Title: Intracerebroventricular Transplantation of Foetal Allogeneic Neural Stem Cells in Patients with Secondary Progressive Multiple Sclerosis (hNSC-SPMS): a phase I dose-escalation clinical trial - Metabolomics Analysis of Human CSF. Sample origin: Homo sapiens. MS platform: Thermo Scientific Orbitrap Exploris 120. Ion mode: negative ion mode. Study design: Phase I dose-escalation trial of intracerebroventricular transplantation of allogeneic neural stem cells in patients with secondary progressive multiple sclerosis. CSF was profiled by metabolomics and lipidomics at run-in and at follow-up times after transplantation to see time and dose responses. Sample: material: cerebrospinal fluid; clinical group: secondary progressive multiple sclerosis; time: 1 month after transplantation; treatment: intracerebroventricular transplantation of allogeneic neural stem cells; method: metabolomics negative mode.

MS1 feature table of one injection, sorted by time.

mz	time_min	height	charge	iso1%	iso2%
65.015	2.94	8.1e5	-	-	-
417.341	2.94	3.7e5	-	-	-
167.837	2.94	2.1e5	-	-	-
954.123	2.94	2.0e5	-	-	-
277.051	2.94	1.8e5	-	-	-
504.122	2.94	1.8e5	-	-	-
340.203	2.94	1.5e5	-	-	-
372.294	2.94	1.1e5	-	-	-
285.083	2.94	1.1e5	-	-	-
309.174	2.94	1.1e5	-	-	-
569.329	2.94	1.0e5	-	-	-
327.254	2.94	9.8e4	-	-	-
576.106	2.94	8.4e4	-	-	-
665.102	2.94	8.3e4	-	-	-
71.014	2.94	8.0e4	-	-	-
935.127	2.94	8.0e4	-	-	-
224.804	2.94	6.7e4	-	-	-
423.074	2.94	2.5e5	-	-	-
127.001	2.94	2.3e5	-	-	-
101.024	2.94	2.1e5	-	-	-
425.071	2.94	1.2e5	-	-	-
100.934	2.94	1.0e5	-	-	-
118.970	2.94	9.7e4	-	-	-
138.860	2.94	9.1e4	-	-	-
94.925	2.94	8.8e4	-	-	-
639.128	2.94	8.8e4	-	-	-
525.201	2.94	8.3e4	-	-	-
361.259	2.94	6.8e4	-	-	-
275.054	2.95	3.9e5	-	-	-
87.009	2.95	1.7e5	-	-	-
526.109	2.95	9.6e4	-	-	-
393.277	2.95	7.5e4	-	-	-
351.203	2.95	7.1e4	-	-	-
222.125	2.95	6.9e4	-	-	-
367.262	2.95	9.7e5	-	-	-
498.093	2.95	9.3e5	-	-	-
155.002	2.95	5.3e5	-	-	-
366.269	2.95	5.1e5	-	-	-
365.218	2.95	3.6e5	-	-	-
575.106	2.95	2.5e5	-	-	-
820.563	2.95	1.2e5	-	-	-
418.344	2.95	1.1e5	-	-	-
194.906	2.95	8.1e4	-	-	-
599.079	2.95	7.4e4	-	-	-
502.087	2.95	7.4e4	-	-	-
341.197	2.95	6.4e4	-	-	-
685.115	2.96	1.2e6	1	58	30
811.142	2.96	6.3e5	1	58	76
857.093	2.96	5.7e5	1	62	99
595.102	2.96	4.8e5	1	39	28
731.067	2.96	4.4e5	1	61	60
821.117	2.96	4.3e5	1	77	58
136.863	2.96	3.9e5	-	-	-
166.994	2.96	2.6e5	-	-	-
838.161	2.96	2.3e5	1	60	54
655.123	2.96	2.1e5	-	-	-
125.900	2.96	1.7e5	-	-	-
884.112	2.96	1.6e5	1	87	53
631.079	2.96	1.4e5	-	-	-
723.107	2.96	1.3e5	-	-	-
523.062	2.96	1.0e5	-	-	-
934.128	2.96	8.2e4	-	-	-
633.076	2.96	8.2e4	-	-	-
598.081	2.96	7.6e4	-	-	-
629.099	2.96	6.2e4	-	-	-
475.132	2.96	1.2e6	1	34	22
511.108	2.96	6.4e5	1	40	58
535.153	2.96	3.8e5	1	37	20
538.127	2.96	1.2e5	-	-	-
174.887	2.96	9.6e4	-	-	-
119.947	2.97	1.0e5	-	-	-
953.123	2.97	1.7e5	-	-	-
171.139	2.97	1.0e5	-	-	-
201.906	2.97	7.4e4	-	-	-
372.120	2.98	6.3e4	-	-	-
160.038	2.98	8.9e4	-	-	-
329.288	2.98	8.3e4	-	-	-
576.106	2.98	6.9e4	-	-	-
647.127	2.98	6.9e4	-	-	-
750.165	2.99	2.1e5	-	-	-
301.023	2.99	1.0e5	-	-	-
707.076	2.99	9.8e4	-	-	-
519.104	2.99	7.9e4	-	-	-
158.912	2.99	6.3e4	-	-	-
227.015	2.99	6.3e4	-	-	-
721.128	2.99	1.1e6	1	44	70
391.262	2.99	5.6e5	1	20	24
748.146	2.99	4.9e5	1	68	38
445.085	2.99	4.0e5	1	32	-
447.064	2.99	3.1e5	-	-	-
389.076	2.99	2.8e5	1	35	14
726.178	2.99	2.5e5	1	70	-
401.291	2.99	2.3e5	-	-	-
93.021	2.99	1.4e5	-	-	-
241.039	2.99	1.4e5	-	-	-
731.157	2.99	1.3e5	-	-	-
225.008	2.99	1.2e5	-	-	-
654.144	2.99	1.1e5	-	-	-
463.096	2.99	1.1e5	-	-	-
507.085	2.99	1.1e5	-	-	-
